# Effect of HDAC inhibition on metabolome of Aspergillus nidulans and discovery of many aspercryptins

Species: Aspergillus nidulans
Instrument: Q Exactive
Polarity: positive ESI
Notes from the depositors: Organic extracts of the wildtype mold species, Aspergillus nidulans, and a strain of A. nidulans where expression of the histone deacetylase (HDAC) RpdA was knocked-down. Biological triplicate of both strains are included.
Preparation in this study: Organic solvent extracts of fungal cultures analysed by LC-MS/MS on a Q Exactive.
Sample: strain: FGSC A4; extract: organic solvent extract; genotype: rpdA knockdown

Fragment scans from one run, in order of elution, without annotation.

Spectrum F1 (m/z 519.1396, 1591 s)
strong (>30%): 167.0555 299.0617 397.0918
medium (5-30%): 91.0579 149.0451 179.0703 239.0949 281.0509 283.0578 344.9764 359.0284 415.0363
weak (<5%): 223.0639 300.0617

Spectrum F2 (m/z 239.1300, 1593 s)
strong (>30%): 220.0967
medium (5-30%): 105.0338 163.0753 221.1002
weak (<5%): 59.0499 91.0547

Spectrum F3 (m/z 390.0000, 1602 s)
strong (>30%): 364.0239 371.9925 390.0032
medium (5-30%): 114.0917 179.0703 194.0816 223.0635 245.0444 290.0237 300.0083 318.0184 328.0028 346.0133 347.9923

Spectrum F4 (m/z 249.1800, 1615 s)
strong (>30%): 161.0962
medium (5-30%): 118.0780 150.0676 160.1248 176.1197
weak (<5%): 133.1013 162.0995 231.0653

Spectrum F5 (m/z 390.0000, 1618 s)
strong (>30%): 364.0238 390.0031
medium (5-30%): 114.0917 179.0703 245.0447 290.0235 300.0078 318.0185 328.0027 346.0127 371.9925
weak (<5%): 194.0814 223.0634 365.0273

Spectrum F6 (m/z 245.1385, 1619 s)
strong (>30%): 111.0444 129.0548 187.0966 245.1385
medium (5-30%): 70.0659 101.0602 120.0811 147.0653 169.0860 227.0703
weak (<5%): 83.0498 217.0860 217.1337 227.1278

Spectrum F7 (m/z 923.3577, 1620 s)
strong (>30%): 622.1932 906.3303
medium (5-30%): 179.0702 593.2407 640.2024 734.2437 877.3735 888.3206 907.3284
weak (<5%): 267.1343 604.1810 794.2851 878.3832 906.7766

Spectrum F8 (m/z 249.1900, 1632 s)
strong (>30%): 161.0961
medium (5-30%): 118.0780 150.0676 160.1248 176.1197
weak (<5%): 133.1013 162.0995 231.0653

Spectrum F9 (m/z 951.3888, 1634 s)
strong (>30%): 906.3303
medium (5-30%): 622.1918 640.2045 734.2484 888.3193 907.3337
weak (<5%): 267.1341 321.0548 323.0686 435.1214 604.1824 623.1942 878.3341 889.3192

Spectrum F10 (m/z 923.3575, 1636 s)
strong (>30%): 622.1935 906.3304
medium (5-30%): 267.1339 323.0688 604.1833 640.2016 734.2460 877.3776 888.3220 907.3353
weak (<5%): 295.0726 435.1215 593.2387 794.2784

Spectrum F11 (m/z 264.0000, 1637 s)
strong (>30%): 240.9793 258.9900
medium (5-30%): 139.0391 187.0966 217.0860 218.0896 222.9687 235.0602 245.1385 247.0601
weak (<5%): 123.0443 151.0390 207.0653 245.0810

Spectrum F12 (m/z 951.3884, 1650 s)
strong (>30%): 906.3298
medium (5-30%): 267.1334 604.1823 622.1941 734.2466 888.3194 907.3336
weak (<5%): 640.2038 878.3307 905.3357

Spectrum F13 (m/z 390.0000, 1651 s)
strong (>30%): 318.0186 364.0239 390.0032
medium (5-30%): 290.0236 300.0079 328.0030 346.0134 365.0274 371.9927
weak (<5%): 245.0445 281.9823 330.9901 336.0287 372.9977

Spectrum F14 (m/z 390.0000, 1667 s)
strong (>30%): 318.0187 364.0241 371.9929 390.0034
medium (5-30%): 290.0238 328.0031 346.0135 365.0273
weak (<5%): 114.0918 179.0705 223.0638 300.0078 330.9900 349.0004

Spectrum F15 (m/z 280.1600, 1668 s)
strong (>30%): 149.0234
medium (5-30%): 57.0707 150.0267 235.0965 263.0915
weak (<5%): 141.0547 167.0340 233.0809 261.0758

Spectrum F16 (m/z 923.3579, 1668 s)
strong (>30%): 622.1933 906.3304
medium (5-30%): 267.1345 604.1832 640.2030 734.2460 888.3187 907.3333
weak (<5%): 112.0762 295.0738 323.0690 435.1220 794.2762 878.3320

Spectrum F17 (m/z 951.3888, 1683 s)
strong (>30%): 906.3309
medium (5-30%): 267.1336 604.1824 622.1938 640.2043 734.2469 888.3198 907.3330
weak (<5%): 323.0699 435.1214 623.1960 794.2790 878.3349 889.3165

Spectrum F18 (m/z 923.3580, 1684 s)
strong (>30%): 622.1935 906.3307
medium (5-30%): 267.1339 323.0692 604.1818 640.2042 734.2448 888.3207 907.3331
weak (<5%): 112.0760 295.0739 435.1214 878.3315 889.3218

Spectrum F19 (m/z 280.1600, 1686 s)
strong (>30%): 149.0233
medium (5-30%): 57.0707 150.0267 233.0809 263.0914
weak (<5%): 167.0340 235.0966

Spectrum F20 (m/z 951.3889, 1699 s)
strong (>30%): 622.1934 906.3305
medium (5-30%): 267.1344 604.1844 640.2040 734.2450 888.3197 907.3323
weak (<5%): 295.0744 323.0692 623.1969 794.2764 878.3359 889.3202

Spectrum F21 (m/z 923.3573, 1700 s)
strong (>30%): 622.1931 906.3306
medium (5-30%): 267.1343 435.1219 604.1832 640.2040 734.2469 888.3199 907.3341
weak (<5%): 112.0760 295.0740 323.0689 794.2785 889.3154

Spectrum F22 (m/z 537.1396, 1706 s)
strong (>30%): 167.0555 299.0617 300.0618 381.0968
medium (5-30%): 259.0601 277.0707 337.1071 353.1019 359.0284 363.0864 399.1075 415.0368 416.0374 519.1288

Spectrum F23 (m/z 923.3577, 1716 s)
strong (>30%): 622.1932 906.3308
medium (5-30%): 267.1340 323.0692 604.1818 640.2027 734.2443 888.3196 907.3346
weak (<5%): 164.1069 180.1022 295.0748 435.1210 889.3175

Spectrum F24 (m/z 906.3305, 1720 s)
strong (>30%): 622.1931 906.3301
medium (5-30%): 112.0761 164.1070 267.1345 277.0627 295.0742 297.0894 323.0693 433.1053 604.1835 640.2053 734.2470 888.3183

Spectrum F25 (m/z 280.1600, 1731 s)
strong (>30%): 149.0233
medium (5-30%): 57.0707 150.0267 151.0390
weak (<5%): 125.0599 141.0547 167.0340 219.0653 235.0965 263.0916

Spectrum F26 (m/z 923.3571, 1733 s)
strong (>30%): 622.1938 906.3301
medium (5-30%): 267.1337 345.0774 604.1829 640.2053 733.2045 734.2484 888.3202 907.3334
weak (<5%): 164.1070 323.0674 389.0532 889.3147

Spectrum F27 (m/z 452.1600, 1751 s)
strong (>30%): 403.1024
medium (5-30%): 341.1021 357.0968 375.1075 385.0918 389.1231 417.1182 421.1131 435.1289
weak (<5%): 124.0521 299.0915 329.1017 359.1127 404.1056

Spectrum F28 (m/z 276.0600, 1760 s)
strong (>30%): 229.0494
medium (5-30%): 125.0599 157.0496 201.0546 230.0528 247.0600 258.0522
weak (<5%): 124.0521 125.0235 202.0580 244.0367 248.0635 259.0601 261.0394

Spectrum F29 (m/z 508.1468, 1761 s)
strong (>30%): 287.0549
medium (5-30%): 136.0619 355.0811 373.0918
weak (<5%): 288.0582 315.0497 327.0862 383.0761

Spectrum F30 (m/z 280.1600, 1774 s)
strong (>30%): 149.0232
medium (5-30%): 57.0707 150.0266 151.0389 219.0651
weak (<5%): 111.0443 141.0546 167.0339 235.0963 261.0757
